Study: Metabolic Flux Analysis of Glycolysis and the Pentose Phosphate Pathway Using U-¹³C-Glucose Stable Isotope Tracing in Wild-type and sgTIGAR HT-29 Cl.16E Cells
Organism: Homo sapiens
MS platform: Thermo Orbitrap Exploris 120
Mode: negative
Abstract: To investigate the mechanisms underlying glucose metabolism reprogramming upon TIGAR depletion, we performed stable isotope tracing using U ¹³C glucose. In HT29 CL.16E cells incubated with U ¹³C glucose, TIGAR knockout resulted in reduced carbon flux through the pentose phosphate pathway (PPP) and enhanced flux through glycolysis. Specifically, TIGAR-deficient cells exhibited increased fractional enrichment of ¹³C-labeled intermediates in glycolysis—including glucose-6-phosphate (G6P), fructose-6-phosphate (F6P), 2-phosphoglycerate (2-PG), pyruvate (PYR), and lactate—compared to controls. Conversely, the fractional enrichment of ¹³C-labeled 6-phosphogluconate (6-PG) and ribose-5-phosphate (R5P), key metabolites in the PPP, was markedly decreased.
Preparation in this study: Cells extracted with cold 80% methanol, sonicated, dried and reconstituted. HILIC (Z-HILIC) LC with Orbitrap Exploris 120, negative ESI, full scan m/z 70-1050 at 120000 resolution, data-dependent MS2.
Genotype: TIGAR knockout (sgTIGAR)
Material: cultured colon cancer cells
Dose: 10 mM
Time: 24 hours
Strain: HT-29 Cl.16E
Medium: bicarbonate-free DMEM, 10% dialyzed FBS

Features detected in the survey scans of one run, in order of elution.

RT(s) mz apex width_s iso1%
348 217.003 4.2e5 18 -
349 699.054 1.1e6 2 8
349 698.050 1.0e6 2 -
349 410.018 8.9e5 2 -
349 696.043 7.5e5 2 59
349 408.012 6.0e5 2 -
349 721.036 4.3e5 2 -
349 409.015 3.4e5 2 -
349 720.032 2.8e5 2 -
349 402.995 2.5e5 2 -
349 818.010 2.2e5 2 -
349 593.050 2.1e5 2 -
349 819.013 2.0e5 2 -
349 718.025 2.0e5 2 -
349 141.017 1.3e6 3 -
349 570.065 1.0e6 2 -
349 601.077 9.3e5 2 -
349 600.073 7.7e5 2 -
349 598.067 5.5e5 2 50
349 691.027 2.8e5 2 -
349 282.045 2.2e5 2 -
349 719.029 1.9e5 1 -
349 193.026 1.1e6 2 -
349 550.998 3.1e5 2 55
349 427.964 2.5e5 1 -
349 565.048 2.4e5 2 -
350 241.012 1.0e6 2 9
350 812.112 3.9e5 1 -
350 811.109 3.1e5 1 -
350 513.029 2.7e5 2 -
350 664.056 2.4e5 2 -
350 454.024 2.1e5 2 -
350 809.102 1.9e5 1 -
350 201.026 1.6e6 2 -
350 117.010 1.4e6 2 -
350 197.040 8.7e5 1 -
350 120.981 8.3e5 1 -
350 430.036 4.7e5 3 -
350 201.071 4.4e5 5 -
350 453.021 2.7e5 2 -
